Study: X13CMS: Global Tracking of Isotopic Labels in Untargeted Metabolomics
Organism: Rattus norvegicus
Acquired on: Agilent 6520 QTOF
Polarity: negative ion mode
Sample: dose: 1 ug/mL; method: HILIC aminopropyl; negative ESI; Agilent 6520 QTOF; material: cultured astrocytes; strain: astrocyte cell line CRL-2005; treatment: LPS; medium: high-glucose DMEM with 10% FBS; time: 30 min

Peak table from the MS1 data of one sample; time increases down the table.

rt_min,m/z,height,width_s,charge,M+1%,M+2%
18.51,625.979,2.4e3,16,-,-,-
18.52,762.834,3.2e3,37,-,-,-
18.54,538.853,5.0e3,61,-,-,-
18.54,646.915,3.2e3,10,-,-,-
18.56,201.054,1.2e4,65,-,-,-
18.56,678.814,4.5e3,52,-,-,-
18.56,622.864,3.1e3,20,-,-,-
18.56,400.897,3.1e3,8,-,-,-
18.56,505.090,3.0e3,40,-,-,-
18.56,334.048,2.4e3,18,-,-,-
18.56,498.051,2.4e3,15,-,-,-
18.57,760.821,3.8e3,47,-,-,-
18.57,416.048,2.8e3,23,-,-,-
18.57,752.948,2.8e3,14,-,-,-
18.57,437.946,2.7e3,37,-,-,-
18.57,717.876,2.7e3,17,-,-,-
18.57,821.898,2.6e3,4,-,-,-
18.57,868.875,2.6e3,18,-,-,-
18.57,656.774,2.4e3,35,-,-,-
18.59,587.093,2.8e3,23,-,-,-
18.59,540.855,2.7e3,27,-,-,-
18.59,379.066,2.7e3,64,-,-,-
18.60,193.053,1.0e4,44,-,-,-
18.60,170.042,6.1e3,33,-,-,-
18.60,234.885,5.1e3,105,-,-,-
18.60,596.811,3.5e3,53,-,-,-
18.60,739.910,2.9e3,8,-,-,-
18.60,676.819,2.9e3,41,-,-,-
18.60,683.937,2.9e3,7,-,-,-
18.60,588.016,2.6e3,14,-,-,-
18.60,881.868,2.5e3,14,-,-,-
18.60,736.778,2.4e3,27,-,-,-
18.62,175.042,1.1e4,36,-,-,-
18.62,479.972,4.3e3,80,-,-,-
18.62,341.091,3.2e3,25,-,-,-
18.62,719.074,3.2e3,28,-,-,-
18.62,423.091,3.1e3,16,-,-,-
18.62,413.049,3.1e3,59,-,-,-
18.62,461.069,2.8e3,36,-,-,-
18.62,331.050,2.7e3,36,-,-,-
18.64,637.072,4.4e3,44,-,-,-
18.64,353.945,4.1e3,74,-,-,-
18.64,506.969,3.4e3,8,-,-,-
18.64,454.852,2.8e3,55,-,-,-
18.64,495.051,2.5e3,9,-,-,-
18.64,598.811,2.3e3,10,-,-,-
18.65,473.070,1.0e4,58,-,-,-
18.65,456.851,3.7e3,46,-,-,-
18.65,427.000,3.6e3,8,-,-,-
18.65,564.915,3.0e3,8,-,-,-
18.65,211.063,2.9e3,35,-,-,-
18.65,202.056,2.6e3,27,-,-,-
18.67,654.770,2.9e3,49,-,-,-
18.67,672.975,2.8e3,21,-,-,-
18.67,506.004,2.7e3,5,-,-,-
18.67,156.964,2.6e3,29,-,-,-
18.67,738.791,2.5e3,9,-,-,-
18.67,821.887,2.5e3,5,-,-,-
18.67,864.850,2.3e3,14,-,-,-
18.68,229.077,3.8e3,26,-,-,-
18.68,176.927,3.4e3,122,-,-,-
18.68,294.841,3.4e3,100,-,-,-
18.68,399.968,3.4e3,90,-,-,-
18.68,776.985,2.7e3,9,-,-,-
18.68,706.880,2.5e3,13,-,-,-
18.68,774.945,2.4e3,6,-,-,-
18.68,532.104,2.4e3,12,-,-,-
18.70,314.891,1.2e4,76,-,-,-
18.70,613.028,4.5e3,47,-,-,-
18.70,695.021,3.8e3,17,-,-,-
18.70,481.969,3.0e3,78,-,-,-
18.71,555.072,6.5e3,46,-,-,-
18.71,564.919,3.1e3,7,-,-,-
18.73,514.807,3.0e3,48,-,-,-
18.73,566.948,2.7e3,9,-,-,-
18.74,730.923,2.9e3,28,-,-,-
18.74,372.849,2.9e3,95,-,-,-
18.74,754.956,2.7e3,11,-,-,-
18.76,292.844,6.4e3,96,-,-,-
18.76,186.037,5.1e3,39,-,-,-
18.76,345.001,4.6e3,5,-,-,-
18.76,730.933,2.9e3,22,-,-,-
18.76,315.110,2.5e3,23,-,-,-
18.77,374.847,4.0e3,56,-,-,-
18.77,670.981,3.8e3,41,-,-,-
18.77,451.027,3.5e3,27,-,-,-
18.77,307.019,3.1e3,9,-,-,-
18.79,764.857,2.5e3,8,-,-,-
18.79,788.881,2.5e3,19,-,-,-
18.79,659.897,2.5e3,22,-,-,-
18.81,752.960,2.7e3,18,-,-,-
18.82,531.028,6.2e3,79,-,-,-
18.82,275.106,3.7e3,25,-,-,-
18.82,646.927,3.3e3,22,-,-,-
18.82,590.983,3.1e3,84,-,-,-
18.82,145.997,2.8e3,78,-,-,-
18.82,706.890,2.6e3,36,-,-,-
18.84,397.971,4.5e3,81,-,-,-
18.84,220.041,2.8e3,11,-,-,-
18.85,290.847,5.2e3,96,-,-,-
18.85,648.937,3.3e3,35,-,-,-
18.85,624.895,2.7e3,7,-,-,-
18.87,257.073,9.5e3,46,-,-,-
18.87,355.943,2.9e3,49,-,-,-
18.87,120.055,2.5e3,34,-,-,-
18.87,540.874,2.4e3,10,-,-,-
18.87,250.053,2.4e3,13,-,-,-
18.87,461.985,2.4e3,9,-,-,-
18.87,643.971,2.4e3,20,-,-,-
18.89,564.938,3.5e3,69,-,-,-
18.89,402.948,3.3e3,9,-,-,-
18.89,575.901,2.7e3,64,-,-,-
18.90,242.074,1.1e4,41,-,-,-
18.90,318.926,5.6e3,6,-,-,-
18.90,344.993,4.2e3,7,-,-,-
18.90,451.023,3.7e3,22,-,-,-
18.90,648.943,2.9e3,9,-,-,-
18.92,449.026,8.8e3,93,-,-,-
18.92,276.062,7.5e3,22,-,-,-
18.92,484.945,4.1e3,29,-,-,-
18.92,400.925,3.4e3,11,-,-,-
18.92,294.095,3.2e3,31,-,-,-
18.92,317.966,3.1e3,66,-,-,-
18.92,724.881,2.7e3,6,-,-,-
18.93,588.982,4.3e3,64,-,-,-
18.93,566.940,3.5e3,84,-,-,-
18.93,301.095,3.3e3,28,-,-,-
18.93,533.023,3.0e3,83,-,-,-
18.93,728.924,2.5e3,14,-,-,-
18.93,704.882,2.4e3,21,-,-,-
18.95,133.980,8.1e3,74,-,-,-
18.95,357.131,7.1e3,18,-,-,-
18.95,764.851,2.5e3,17,-,-,-
18.96,344.134,5.7e3,21,-,-,-
18.96,506.982,5.5e3,84,-,-,-
18.96,320.077,4.2e3,11,-,-,-
18.96,288.078,3.4e3,12,-,-,-
18.98,331.132,9.3e3,18,-,-,-
18.98,298.112,7.3e3,22,-,-,-
18.98,288.072,3.2e3,11,-,-,-
18.98,389.009,3.0e3,77,-,-,-
18.98,325.121,2.9e3,19,-,-,-
18.98,213.988,2.6e3,22,-,-,-
18.99,177.012,4.8e3,60,-,-,-
18.99,624.890,2.9e3,27,-,-,-
18.99,166.013,2.9e3,42,-,-,-
18.99,371.144,2.4e3,19,-,-,-
18.99,167.045,2.3e3,23,-,-,-
19.01,320.032,6.6e3,25,-,-,-
19.01,315.969,4.1e3,72,-,-,-
19.01,373.927,2.7e3,58,-,-,-
19.01,271.944,2.6e3,74,-,-,-
19.01,753.775,2.3e3,8,-,-,-
19.02,426.983,4.9e3,93,-,-,-
19.02,646.938,3.4e3,46,-,-,-
19.02,450.103,3.1e3,52,-,-,-
19.02,310.068,2.5e3,89,-,-,-
19.04,508.984,4.0e3,86,-,-,-
19.04,167.968,3.3e3,59,-,-,-
19.04,488.079,2.5e3,20,-,-,-
19.04,331.899,2.5e3,51,-,-,-
19.06,261.053,8.7e3,64,-,-,-
19.06,451.022,3.5e3,68,-,-,-
19.07,217.030,5.0e3,60,-,-,-
19.07,544.935,2.8e3,8,-,-,-
19.07,406.078,2.6e3,42,-,-,-
19.07,355.944,2.3e3,28,-,-,-
19.09,258.011,5.8e3,98,-,-,-
19.09,375.925,2.8e3,51,-,-,-
19.09,464.027,2.5e3,13,-,-,-
19.09,811.733,2.4e3,13,-,-,-
19.09,304.059,2.3e3,28,-,-,-
19.10,165.970,7.0e3,64,-,-,-
19.10,508.060,2.4e3,9,-,-,-
19.12,248.042,3.6e3,106,-,-,-
19.12,577.898,3.1e3,68,-,-,-
19.14,344.059,4.7e3,50,-,-,-
19.14,464.034,2.5e3,21,-,-,-
19.15,235.964,4.1e3,52,-,-,-
19.15,285.092,2.8e3,9,-,-,-
19.17,838.747,3.4e3,6,-,-,-
19.17,300.035,2.5e3,25,-,-,-
19.17,288.064,2.4e3,8,-,-,-
19.18,369.022,4.6e3,99,-,-,-
19.18,519.941,3.6e3,90,-,-,-
19.21,404.014,3.0e3,39,-,-,-
19.21,724.791,2.5e3,8,-,-,-
19.24,351.881,3.3e3,57,-,-,-
19.24,324.076,2.9e3,41,-,-,-
19.24,409.838,2.5e3,37,-,-,-
19.26,154.027,3.5e3,42,-,-,-
19.26,461.976,3.3e3,42,-,-,-
19.26,293.922,3.2e3,53,-,-,-
19.26,368.102,3.2e3,63,-,-,-
19.26,751.774,2.9e3,11,-,-,-
19.26,426.059,2.9e3,39,-,-,-
19.26,349.884,2.7e3,46,-,-,-
19.28,637.848,2.5e3,8,-,-,-
19.28,695.808,2.3e3,27,-,-,-
19.29,233.967,5.6e3,58,-,-,-
